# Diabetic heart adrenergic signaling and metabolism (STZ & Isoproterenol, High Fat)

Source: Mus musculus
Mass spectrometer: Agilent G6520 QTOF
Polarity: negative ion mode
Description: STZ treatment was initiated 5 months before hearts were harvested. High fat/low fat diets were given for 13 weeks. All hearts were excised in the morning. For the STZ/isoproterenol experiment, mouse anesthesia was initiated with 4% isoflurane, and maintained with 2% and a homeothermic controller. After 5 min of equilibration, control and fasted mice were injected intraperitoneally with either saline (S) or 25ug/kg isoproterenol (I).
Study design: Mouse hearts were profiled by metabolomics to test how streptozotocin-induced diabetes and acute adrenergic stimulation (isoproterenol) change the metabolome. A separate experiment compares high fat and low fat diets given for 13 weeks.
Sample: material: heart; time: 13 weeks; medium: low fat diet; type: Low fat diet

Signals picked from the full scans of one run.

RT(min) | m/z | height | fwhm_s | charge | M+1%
11.72 | 105.013 | 1.0e3 | 12 | - | -
11.74 | 256.224 | 1.3e3 | 7 | - | -
11.80 | 325.019 | 9.4e2 | 38 | - | -
11.82 | 208.974 | 2.1e3 | 12 | - | -
11.82 | 285.041 | 9.4e2 | 7 | - | -
11.84 | 110.065 | 1.5e3 | 16 | - | -
11.84 | 247.054 | 1.3e3 | 12 | - | -
11.84 | 150.009 | 1.1e3 | 11 | - | -
11.84 | 181.099 | 1.0e3 | 19 | - | -
11.84 | 819.553 | 9.1e2 | 24 | - | -
11.85 | 188.969 | 2.8e3 | 13 | - | -
11.85 | 283.044 | 2.0e3 | 14 | - | -
11.85 | 341.001 | 8.3e2 | 10 | - | -
11.87 | 188.971 | 2.6e3 | 8 | - | -
11.87 | 282.239 | 1.2e3 | 22 | - | -
11.87 | 263.042 | 1.1e3 | 19 | - | -
11.89 | 262.860 | 1.2e3 | 53 | - | -
11.89 | 256.221 | 1.2e3 | 7 | - | -
11.90 | 253.204 | 8.3e2 | 27 | - | -
11.97 | 862.434 | 9.2e2 | 8 | - | -
11.99 | 204.902 | 3.5e3 | 133 | - | -
12.00 | 272.818 | 8.3e2 | 15 | - | -
12.02 | 172.948 | 2.7e3 | 77 | - | -
12.03 | 959.458 | 1.2e3 | 10 | - | -
12.05 | 196.904 | 9.0e2 | 5 | - | -
12.05 | 254.862 | 8.1e2 | 12 | - | -
12.07 | 252.053 | 1.7e3 | 44 | - | -
12.07 | 248.961 | 1.0e3 | 36 | - | -
12.08 | 156.981 | 2.0e3 | 15 | - | -
12.08 | 336.793 | 1.1e3 | 26 | - | -
12.08 | 288.789 | 1.0e3 | 61 | - | -
12.08 | 230.831 | 8.7e2 | 15 | - | -
12.10 | 862.447 | 9.5e2 | 10 | - | -
12.10 | 270.828 | 8.3e2 | 8 | - | -
12.12 | 238.854 | 9.7e2 | 12 | - | -
12.13 | 208.061 | 1.5e3 | 9 | - | -
12.13 | 180.942 | 1.0e3 | 112 | - | -
12.18 | 176.974 | 1.1e3 | 44 | - | -
12.18 | 89.018 | 1.1e3 | 11 | - | -
12.18 | 342.810 | 1.1e3 | 28 | - | -
12.18 | 293.038 | 8.4e2 | 8 | - | -
12.20 | 381.068 | 4.4e3 | 9 | 1 | 17
12.20 | 278.043 | 2.0e3 | 6 | - | -
12.20 | 192.974 | 1.8e3 | 5 | - | -
12.20 | 233.035 | 1.7e3 | 12 | - | -
12.20 | 380.072 | 1.5e3 | 9 | - | -
12.20 | 961.439 | 1.0e3 | 9 | - | -
12.20 | 238.990 | 9.0e2 | 9 | - | -
12.20 | 309.010 | 8.8e2 | 6 | - | -
12.20 | 208.950 | 8.3e2 | 10 | - | -
12.22 | 203.091 | 2.0e3 | 17 | - | -
12.22 | 176.038 | 9.3e2 | 18 | - | -
12.22 | 75.003 | 9.0e2 | 10 | - | -
12.22 | 117.009 | 8.8e2 | 13 | - | -
12.23 | 241.046 | 1.1e3 | 12 | - | -
12.25 | 862.434 | 1.0e3 | 7 | - | -
12.28 | 460.160 | 1.3e3 | 7 | - | -
12.28 | 264.029 | 1.1e3 | 11 | - | -
12.28 | 750.517 | 9.0e2 | 66 | - | -
12.30 | 352.766 | 1.9e3 | 23 | - | -
12.30 | 282.238 | 1.3e3 | 133 | - | -
12.30 | 189.112 | 8.3e2 | 18 | - | -
12.32 | 230.833 | 1.3e3 | 23 | - | -
12.32 | 196.905 | 1.0e3 | 6 | - | -
12.33 | 155.037 | 1.5e3 | 13 | - | -
12.33 | 214.859 | 1.4e3 | 55 | - | -
12.33 | 216.088 | 1.1e3 | 24 | - | -
12.33 | 635.186 | 1.1e3 | 101 | - | -
12.35 | 278.834 | 2.2e3 | 120 | - | -
12.37 | 112.889 | 1.0e3 | 62 | - | -
12.37 | 318.960 | 8.9e2 | 10 | - | -
12.38 | 110.892 | 3.8e3 | 110 | - | -
12.38 | 170.997 | 2.0e3 | 7 | - | -
12.38 | 790.502 | 1.3e3 | 50 | 1 | 36
12.38 | 959.447 | 1.3e3 | 58 | - | -
12.40 | 282.990 | 1.8e3 | 7 | - | -
12.40 | 378.085 | 1.4e3 | 9 | - | -
12.40 | 192.946 | 1.2e3 | 13 | - | -
12.40 | 334.800 | 1.0e3 | 28 | - | -
12.40 | 363.061 | 8.6e2 | 9 | - | -
12.42 | 378.090 | 1.2e3 | 10 | - | -
12.42 | 152.987 | 9.7e2 | 9 | - | -
12.42 | 437.059 | 9.5e2 | 20 | - | -
12.42 | 318.964 | 8.4e2 | 10 | - | -
12.43 | 181.018 | 4.3e3 | 39 | - | -
12.43 | 243.062 | 1.5e3 | 26 | - | -
12.43 | 221.014 | 1.5e3 | 10 | - | -
12.43 | 416.742 | 1.2e3 | 54 | - | -
12.43 | 256.222 | 1.2e3 | 10 | - | -
12.43 | 136.927 | 1.1e3 | 14 | - | -
12.43 | 230.900 | 9.1e2 | 18 | - | -
12.45 | 167.070 | 9.2e2 | 18 | - | -
12.47 | 443.113 | 1.7e3 | 99 | - | -
12.47 | 862.454 | 8.8e2 | 6 | - | -
12.48 | 405.140 | 1.2e3 | 40 | - | -
12.48 | 961.443 | 8.9e2 | 50 | - | -
12.50 | 179.045 | 2.0e3 | 12 | - | -
12.50 | 359.976 | 1.6e3 | 9 | - | -
12.50 | 517.255 | 9.1e2 | 24 | - | -
12.50 | 503.260 | 8.1e2 | 19 | - | -
